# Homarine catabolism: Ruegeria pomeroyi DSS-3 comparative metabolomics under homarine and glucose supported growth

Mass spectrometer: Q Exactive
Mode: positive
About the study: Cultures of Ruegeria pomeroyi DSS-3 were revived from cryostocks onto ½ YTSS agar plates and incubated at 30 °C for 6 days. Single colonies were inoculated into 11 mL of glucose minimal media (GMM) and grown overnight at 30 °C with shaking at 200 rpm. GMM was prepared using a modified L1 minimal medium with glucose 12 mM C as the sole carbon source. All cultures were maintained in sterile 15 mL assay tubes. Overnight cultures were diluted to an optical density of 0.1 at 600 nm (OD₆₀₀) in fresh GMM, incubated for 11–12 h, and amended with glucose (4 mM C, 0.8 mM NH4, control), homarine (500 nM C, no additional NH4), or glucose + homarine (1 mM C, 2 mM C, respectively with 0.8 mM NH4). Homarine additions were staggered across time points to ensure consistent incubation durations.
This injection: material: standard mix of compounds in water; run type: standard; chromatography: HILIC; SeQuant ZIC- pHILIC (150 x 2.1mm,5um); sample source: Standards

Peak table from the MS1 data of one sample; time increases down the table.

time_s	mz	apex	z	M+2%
5	230.0845	1.4e5	-	-
6	210.0583	1.5e5	-	-
6	125.0823	1.5e5	-	-
6	153.0771	1.5e5	-	-
6	391.2841	1.2e5	-	-
6	273.1267	7.9e4	-	-
6	226.0531	6.0e4	-	-
6	245.0955	5.4e4	-	-
7	97.0289	1.7e5	-	-
7	125.0711	1.7e5	-	-
7	102.0918	1.6e5	-	-
7	72.0451	1.6e5	-	-
7	170.0270	1.3e5	-	-
7	115.0505	1.3e5	-	-
7	167.0927	1.3e5	-	-
7	97.0652	1.2e5	-	-
7	102.0554	1.2e5	-	-
7	138.0662	1.1e5	-	-
7	115.0756	1.1e5	-	-
7	95.0860	9.4e4	-	-
7	101.0350	8.8e4	-	-
7	100.0873	8.7e4	-	-
7	111.0807	7.4e4	-	-
7	114.0552	7.2e4	-	-
7	103.0506	7.0e4	-	-
7	112.0626	6.6e4	-	-
7	70.0407	4.3e4	-	-
7	127.0503	4.2e4	-	-
7	166.0975	2.7e4	-	-
7	109.0652	2.4e4	-	-
7	121.1014	2.0e4	-	-
8	111.0556	1.7e5	-	-
8	168.0690	1.5e5	-	-
8	110.0716	1.1e5	-	-
8	146.0924	9.7e4	-	-
8	113.1077	9.6e4	-	-
8	127.0867	9.3e4	-	-
8	115.0869	7.3e4	-	-
8	117.0661	7.2e4	-	-
8	143.0815	6.6e4	-	-
8	139.1230	5.4e4	-	-
8	109.0764	5.4e4	-	-
8	142.0975	5.4e4	-	-
8	154.1339	5.3e4	-	-
8	127.0615	4.8e4	-	-
8	128.0708	4.7e4	-	-
8	139.0866	4.7e4	-	-
8	131.0816	4.7e4	-	-
8	156.0768	4.6e4	-	-
8	154.0975	4.5e4	-	-
8	152.0819	4.3e4	-	-
8	130.0976	4.3e4	-	-
8	129.1024	4.2e4	-	-
8	228.0899	4.1e4	-	-
8	144.0768	4.0e4	-	-
8	138.1026	4.0e4	-	-
8	113.0461	4.0e4	-	-
8	139.0978	3.6e4	-	-
8	140.1182	3.6e4	-	-
8	168.1133	3.5e4	-	-
8	168.0767	3.2e4	-	-
8	142.0611	3.0e4	-	-
8	132.0769	3.0e4	-	-
8	145.0972	3.0e4	-	-
8	108.0560	3.0e4	-	-
8	182.0923	2.9e4	-	-
8	204.1235	2.9e4	-	-
8	156.1132	2.9e4	-	-
8	169.0972	2.8e4	-	-
8	150.1026	2.7e4	-	-
8	124.0395	2.6e4	-	-
8	126.0551	2.6e4	-	-
8	115.1232	2.4e4	-	-
8	170.0925	2.4e4	-	-
8	155.0927	2.3e4	-	-
8	139.0615	2.3e4	-	-
8	163.0978	2.3e4	-	-
8	169.1084	2.2e4	-	-
8	145.0607	2.0e4	-	-
9	100.0510	1.7e5	-	-
9	102.0666	1.3e5	-	-
9	339.3452	1.3e5	-	-
9	123.0555	1.0e5	-	-
9	130.0612	8.7e4	-	-
9	396.3949	6.1e4	-	-
9	89.0715	5.7e4	-	-
9	125.1074	5.2e4	-	-
9	112.0760	4.6e4	-	-
9	116.0821	4.5e4	-	-
9	256.2634	4.0e4	-	-
9	76.0764	3.4e4	-	-
9	130.1340	3.4e4	-	-
9	297.1920	3.3e4	-	-
9	157.0972	3.3e4	-	-
9	195.0879	3.2e4	-	-
9	211.1078	3.0e4	-	-
9	144.1019	3.0e4	-	-
9	150.0268	2.7e4	-	-
9	137.0710	2.3e4	-	-
10	88.0511	9.6e4	-	-
